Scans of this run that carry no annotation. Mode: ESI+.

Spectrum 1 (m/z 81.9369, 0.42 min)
Tall (> 50 %): 55.934
Medium (10–50 %): 56.940
Short (≤ 10 %): 51.938,54.684

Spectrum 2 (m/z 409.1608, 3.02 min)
Tall (> 50 %): 409.162
Medium (10–50 %): 98.093
Short (≤ 10 %): 266.124

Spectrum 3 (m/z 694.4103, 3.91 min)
Tall (> 50 %): 547.344,694.413
Medium (10–50 %): 476.312,501.333,502.340,548.350
Short (≤ 10 %): 107.964,140.064,225.116,264.154,318.214,328.197,345.232,363.219,372.191,430.306,430.347,471.251,477.304,477.327,549.352,553.326

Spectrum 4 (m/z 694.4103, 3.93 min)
Tall (> 50 %): 547.345,694.414
Medium (10–50 %): 193.055,363.223,476.311,546.351,548.349
Short (≤ 10 %): 90.979,154.087,177.160,317.211,318.227,345.226,372.183,392.197,457.304,458.293,501.352,529.343,549.349,554.249,650.437

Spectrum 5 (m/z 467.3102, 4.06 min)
Tall (> 50 %): 467.311
Medium (10–50 %): 289.232
Short (≤ 10 %): 59.048,89.056,96.077,102.068,216.078,321.213,327.146,361.035,384.148,449.312

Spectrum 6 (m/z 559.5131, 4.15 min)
Tall (> 50 %): 559.515
Short (≤ 10 %): 87.040,183.065,242.283,351.115,457.270,457.297,471.304,515.330

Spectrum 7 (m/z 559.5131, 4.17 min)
Tall (> 50 %): 559.515
Medium (10–50 %): 104.040,175.148,223.138,515.312
Short (≤ 10 %): 57.066,83.082,140.063,197.990,241.099,262.219,278.176,412.264,471.266,476.262,512.559,526.773

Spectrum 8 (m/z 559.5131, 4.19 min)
Tall (> 50 %): 559.518
Medium (10–50 %): 89.057,256.134
Short (≤ 10 %): 82.063,215.045,269.106,339.920,356.201,419.258,473.265,516.311

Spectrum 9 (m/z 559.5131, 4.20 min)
Tall (> 50 %): 559.518
Medium (10–50 %): 211.087
Short (≤ 10 %): 113.954,163.073,184.129,404.988,423.241,556.260

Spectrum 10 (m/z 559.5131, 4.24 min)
Tall (> 50 %): 559.521
Medium (10–50 %): 140.081,209.113
Short (≤ 10 %): 83.085,119.080,174.143,214.114,219.059,248.239,267.129,290.198,343.224,491.591,500.415

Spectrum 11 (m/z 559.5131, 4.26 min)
Tall (> 50 %): 559.516
Medium (10–50 %): 457.271
Short (≤ 10 %): 123.934,172.119,209.113,515.305,516.324,517.324

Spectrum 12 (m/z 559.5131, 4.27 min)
Tall (> 50 %): 559.516
Short (≤ 10 %): 60.046,87.042,153.088,241.078,287.082,515.359

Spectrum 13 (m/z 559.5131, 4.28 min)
Tall (> 50 %): 559.516
Short (≤ 10 %): 164.085,242.288,262.219,300.285,355.168,475.269,510.331,515.330,556.146,557.275

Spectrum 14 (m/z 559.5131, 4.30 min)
Tall (> 50 %): 559.518
Short (≤ 10 %): 59.050,67.054,91.055,301.119,303.277,387.254,390.386,433.282,525.848,557.586

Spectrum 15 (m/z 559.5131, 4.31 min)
Tall (> 50 %): 559.514
Short (≤ 10 %): 74.071,89.063,275.811,296.996,433.278,457.272,458.280

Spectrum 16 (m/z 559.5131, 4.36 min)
Tall (> 50 %): 559.516
Short (≤ 10 %): 68.022,125.092,140.044,187.949,230.092,325.159,515.313,532.257,556.097

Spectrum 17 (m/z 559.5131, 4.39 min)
Tall (> 50 %): 559.516
Short (≤ 10 %): 56.048,111.048,246.139,247.191,319.336,400.109,487.305,516.338,518.243

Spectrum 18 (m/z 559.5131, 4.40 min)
Tall (> 50 %): 559.514
Short (≤ 10 %): 123.090,251.146,513.338,556.457,557.134

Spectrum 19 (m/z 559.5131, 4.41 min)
Tall (> 50 %): 559.515
Short (≤ 10 %): 116.046,256.964,358.980,467.449,481.362

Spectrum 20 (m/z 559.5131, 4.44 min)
Tall (> 50 %): 559.515
Short (≤ 10 %): 254.136,515.313

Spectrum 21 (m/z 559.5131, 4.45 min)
Tall (> 50 %): 559.517
Short (≤ 10 %): 64.975,87.043,116.042,126.892,313.207,352.218,516.317,556.946

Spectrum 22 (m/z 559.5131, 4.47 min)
Tall (> 50 %): 559.512
Short (≤ 10 %): 99.080,110.034,155.066,172.068,182.118,222.076,328.096,357.992,399.232,481.197,516.994,556.183

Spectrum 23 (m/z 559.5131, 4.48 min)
Tall (> 50 %): 559.515
Short (≤ 10 %): 70.073,121.098,140.067,152.066,196.104,439.220,557.875

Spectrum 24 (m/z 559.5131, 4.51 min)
Tall (> 50 %): 559.518
Short (≤ 10 %): 76.035,107.046,115.110,134.029,184.888,191.986,460.282,514.380,556.816,557.265

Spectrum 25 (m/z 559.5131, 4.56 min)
Tall (> 50 %): 559.518
Short (≤ 10 %): 139.072,343.206,445.266,515.346,557.222

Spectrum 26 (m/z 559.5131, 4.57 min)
Tall (> 50 %): 559.519
Medium (10–50 %): 119.083
Short (≤ 10 %): 317.789,514.375,516.313,528.289

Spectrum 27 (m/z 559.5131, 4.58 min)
Tall (> 50 %): 559.515
Short (≤ 10 %): 59.049,95.050,107.972,174.099

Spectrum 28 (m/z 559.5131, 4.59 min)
Tall (> 50 %): 559.518
Short (≤ 10 %): 86.102,116.053,290.165,302.097,359.193,533.260

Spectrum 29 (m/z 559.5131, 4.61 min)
Tall (> 50 %): 559.518
Short (≤ 10 %): 288.125,359.230,449.243,515.274

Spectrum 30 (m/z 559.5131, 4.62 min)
Tall (> 50 %): 559.514
Short (≤ 10 %): 57.071,94.072,126.057,141.077,151.054,242.035,301.205,392.293,457.266,458.280,477.168,515.137,541.373

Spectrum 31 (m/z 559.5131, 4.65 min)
Tall (> 50 %): 559.516
Short (≤ 10 %): 59.048,179.948,242.281,332.144,368.249,457.273,505.128,513.313,515.328,556.742

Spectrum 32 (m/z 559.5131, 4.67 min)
Tall (> 50 %): 559.521
Medium (10–50 %): 107.966
Short (≤ 10 %): 59.061,173.128,251.089,457.298,469.139,515.316,533.026

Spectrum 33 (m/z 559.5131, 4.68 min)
Tall (> 50 %): 559.516
Short (≤ 10 %): 57.069,59.052,99.079,194.091,308.254,404.738,481.067,482.002,515.314,556.612

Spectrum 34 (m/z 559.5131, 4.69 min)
Tall (> 50 %): 559.515
Short (≤ 10 %): 59.049,166.116,232.170,255.143,264.256,421.320,477.303,517.320

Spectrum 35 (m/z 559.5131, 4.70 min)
Tall (> 50 %): 559.520
Medium (10–50 %): 300.100
Short (≤ 10 %): 69.069,137.061,145.064,169.103,183.063,193.052,212.239,221.136,257.083,306.253,353.226,513.365,515.320,556.948,557.253

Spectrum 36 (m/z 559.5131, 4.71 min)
Tall (> 50 %): 559.517
Short (≤ 10 %): 64.975,93.069,151.050,193.119,216.938,411.043,469.324,496.691,515.315,516.327,554.494

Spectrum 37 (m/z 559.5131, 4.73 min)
Tall (> 50 %): 559.514
Short (≤ 10 %): 62.984,262.209,396.224,468.249,476.322,487.326,515.320,516.325

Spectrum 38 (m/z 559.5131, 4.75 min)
Tall (> 50 %): 559.518
Short (≤ 10 %): 131.035,210.024,281.034,329.237,348.214,457.276,515.299

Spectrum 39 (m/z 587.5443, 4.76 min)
Tall (> 50 %): 587.549
Medium (10–50 %): 133.083
Short (≤ 10 %): 59.047,89.062,95.046,171.029,219.211,239.172,382.419,449.251,479.288,515.328,521.242,529.469,542.347,554.306,557.299

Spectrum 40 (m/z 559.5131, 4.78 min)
Tall (> 50 %): 559.514
Short (≤ 10 %): 109.098,183.071,277.192,320.995,389.292,394.102,412.038

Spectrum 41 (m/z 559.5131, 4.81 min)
Tall (> 50 %): 559.518
Medium (10–50 %): 417.244
Short (≤ 10 %): 107.082,373.237,381.300,515.345,517.309

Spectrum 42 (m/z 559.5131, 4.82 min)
Tall (> 50 %): 559.515
Short (≤ 10 %): 67.015,290.898,333.127,385.121,453.365,515.313,538.578

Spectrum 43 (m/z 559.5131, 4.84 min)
Tall (> 50 %): 559.521
Short (≤ 10 %): 89.056,123.114,172.069,283.212,319.234,348.175,359.330,411.276,429.486,463.322,515.141,523.534,533.174,556.752

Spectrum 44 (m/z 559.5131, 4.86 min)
Tall (> 50 %): 559.513
Short (≤ 10 %): 86.107,132.007,140.074,184.890,319.029,432.358,503.385,515.329,534.449,556.447,557.223

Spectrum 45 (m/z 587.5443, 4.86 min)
Tall (> 50 %): 587.544
Short (≤ 10 %): 57.071,72.077,85.106,87.040,119.086,140.065,184.890,245.040,263.137,292.261,311.088,379.145,386.023,446.282,461.409,531.330,543.330,584.065

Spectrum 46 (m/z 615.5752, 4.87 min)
Tall (> 50 %): 615.581
Medium (10–50 %): 89.057
Short (≤ 10 %): 58.070,81.069,83.083,87.040,88.046,114.063,126.049,148.080,184.893,239.021,242.291,284.172,307.129,335.216,351.142,444.304,464.348,492.340,498.436,573.519

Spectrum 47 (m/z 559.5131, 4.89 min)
Tall (> 50 %): 559.520
Medium (10–50 %): 347.241
Short (≤ 10 %): 60.052,71.083,82.941,91.051,93.068,110.037,168.097,211.095,291.197,323.086,375.258,458.283,462.258,515.315

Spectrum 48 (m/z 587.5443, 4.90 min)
Tall (> 50 %): 587.547
Medium (10–50 %): 583.133
Short (≤ 10 %): 95.090,97.059,109.097,117.066,205.085,243.119,251.174,320.153,325.073,351.253,351.946,357.202,376.323,388.372,461.394,481.272,507.402,521.415,566.846,584.235

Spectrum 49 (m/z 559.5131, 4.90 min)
Tall (> 50 %): 559.512
Short (≤ 10 %): 83.086,147.061,248.233,291.192,340.110,385.183,427.147,439.156,503.109,515.313,515.386,516.231,556.227

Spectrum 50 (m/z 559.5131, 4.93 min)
Tall (> 50 %): 559.517
Short (≤ 10 %): 136.915,137.082,181.079,193.080,515.338

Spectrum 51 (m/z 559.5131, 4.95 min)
Tall (> 50 %): 559.513
Short (≤ 10 %): 80.949,157.091,241.063,341.191,429.283,471.324,515.342,516.316,532.301

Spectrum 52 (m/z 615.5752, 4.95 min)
Tall (> 50 %): 615.575
Short (≤ 10 %): 81.069,85.100,87.040,88.046,89.056,110.063,208.211,242.276,271.233,358.245,360.282,376.258,377.254,417.329,457.789,541.386,573.357

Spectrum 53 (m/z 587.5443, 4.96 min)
Tall (> 50 %): 587.543
Short (≤ 10 %): 89.059,165.141,170.088,177.135,184.885,305.155,357.271,401.300,412.232,447.260,585.710

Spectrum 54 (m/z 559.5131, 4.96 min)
Tall (> 50 %): 559.515
Medium (10–50 %): 58.071
Short (≤ 10 %): 95.084,300.153,304.005,376.296,414.282,515.319,537.371,557.516

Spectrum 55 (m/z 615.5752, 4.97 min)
Tall (> 50 %): 615.577
Short (≤ 10 %): 57.073,59.047,71.089,101.026,122.057,195.063,223.155,281.144,376.259,548.123,573.378,573.452,575.351

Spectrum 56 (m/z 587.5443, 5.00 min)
Tall (> 50 %): 587.546
Short (≤ 10 %): 85.062,178.988,184.885,249.105,282.027,313.050,363.174,397.479,520.475,584.257

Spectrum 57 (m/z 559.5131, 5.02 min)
Tall (> 50 %): 559.515
Medium (10–50 %): 68.056
Short (≤ 10 %): 59.048,123.040,129.985,137.093,163.109,421.336,457.276,458.866,469.302,515.319,544.994,557.076

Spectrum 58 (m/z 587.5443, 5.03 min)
Tall (> 50 %): 587.549
Medium (10–50 %): 57.035
Short (≤ 10 %): 81.032,87.047,197.162,257.221,274.253,307.108,342.072,366.123,442.359,453.305,454.335,467.394,532.958,570.491

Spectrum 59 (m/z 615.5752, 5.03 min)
Tall (> 50 %): 615.581
Short (≤ 10 %): 71.083,73.025,88.047,121.062,154.087,184.069,184.891,282.177,303.204,335.219,335.871,376.266,390.309,449.259,558.458,571.493,572.413,573.363,573.408,612.176,613.134

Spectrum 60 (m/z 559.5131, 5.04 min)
Tall (> 50 %): 559.520
Medium (10–50 %): 59.049
Short (≤ 10 %): 60.052,195.077,202.163,290.088,292.151,349.137,401.247,458.281,460.371,465.554,515.309

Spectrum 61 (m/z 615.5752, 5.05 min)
Tall (> 50 %): 615.578
Medium (10–50 %): 87.044
Short (≤ 10 %): 81.068,88.045,91.054,147.120,161.059,179.140,184.886,209.132,291.181,302.121,302.187,303.210,310.039,335.220,377.021,401.293,518.364,527.449,573.378

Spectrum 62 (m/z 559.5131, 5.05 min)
Tall (> 50 %): 559.516
Short (≤ 10 %): 103.037,104.995,107.084,111.055,255.074,302.181,340.168,341.201,457.282,468.163,513.336,515.316,516.319,517.325,533.205,536.866

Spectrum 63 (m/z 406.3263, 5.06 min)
Tall (> 50 %): 68.997,73.031
Medium (10–50 %): 54.793
Short (≤ 10 %): 69.238

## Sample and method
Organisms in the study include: Scopulariopsis sp, Beauveria sp.
Instrument: 6545 Quadrupole Time-of-Flight
Sample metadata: strain: CMB-F052; extract: ethyl acetate; material: fungal culture extract
Project: FISH LIBRARY Lipodepsipeptides
Accession: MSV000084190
